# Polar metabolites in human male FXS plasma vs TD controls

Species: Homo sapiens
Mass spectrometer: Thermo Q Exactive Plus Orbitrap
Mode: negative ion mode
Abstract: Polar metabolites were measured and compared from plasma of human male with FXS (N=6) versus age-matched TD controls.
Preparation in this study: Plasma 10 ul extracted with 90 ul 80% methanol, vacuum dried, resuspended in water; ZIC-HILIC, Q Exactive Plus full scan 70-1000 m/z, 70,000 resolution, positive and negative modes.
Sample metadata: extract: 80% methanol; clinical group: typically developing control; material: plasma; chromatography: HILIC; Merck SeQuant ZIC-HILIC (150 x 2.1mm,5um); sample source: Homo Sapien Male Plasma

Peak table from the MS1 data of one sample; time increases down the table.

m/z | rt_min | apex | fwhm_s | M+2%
185.046 | 4.49 | 1.5e5 | 24 | -
212.057 | 4.49 | 1.1e5 | 13 | -
122.054 | 4.49 | 7.4e4 | 6 | -
188.986 | 4.51 | 9.5e4 | 14 | -
225.063 | 4.54 | 4.2e5 | 21 | -
208.976 | 4.54 | 2.4e5 | 9 | -
150.055 | 4.54 | 1.5e5 | 23 | -
334.897 | 4.54 | 1.3e5 | 10 | -
256.919 | 4.56 | 1.2e5 | 4 | -
188.897 | 4.56 | 6.9e4 | 6 | -
76.003 | 4.59 | 2.8e5 | 10 | -
94.003 | 4.59 | 2.5e5 | 11 | -
204.088 | 4.59 | 1.9e5 | 56 | -
172.051 | 4.59 | 1.3e5 | 19 | -
100.998 | 4.59 | 1.2e5 | 7 | -
84.027 | 4.59 | 1.1e5 | 16 | -
190.061 | 4.59 | 1.1e5 | 13 | -
137.071 | 4.59 | 1.1e5 | 59 | -
219.088 | 4.59 | 9.8e4 | 49 | -
106.036 | 4.59 | 7.9e4 | 9 | -
175.025 | 4.59 | 7.0e4 | 19 | -
240.100 | 4.59 | 6.5e4 | 50 | -
217.108 | 4.61 | 8.2e4 | 27 | -
138.055 | 4.61 | 6.5e4 | 33 | -
171.040 | 4.63 | 3.5e5 | 21 | -
129.038 | 4.63 | 9.7e4 | 98 | -
123.901 | 4.63 | 9.2e4 | 40 | -
223.097 | 4.63 | 6.5e4 | 24 | -
127.050 | 4.66 | 4.0e5 | 23 | -
169.061 | 4.66 | 2.1e5 | 19 | -
121.003 | 4.66 | 9.8e4 | 47 | -
94.992 | 4.66 | 9.8e4 | 29 | -
94.976 | 4.66 | 9.5e4 | 23 | -
164.057 | 4.66 | 9.2e4 | 21 | -
187.073 | 4.66 | 8.6e4 | 6 | -
180.077 | 4.66 | 8.5e4 | 17 | -
187.081 | 4.66 | 8.2e4 | 7 | -
154.061 | 4.66 | 7.9e4 | 30 | -
153.066 | 4.66 | 7.2e4 | 9 | -
107.049 | 4.66 | 6.9e4 | 16 | -
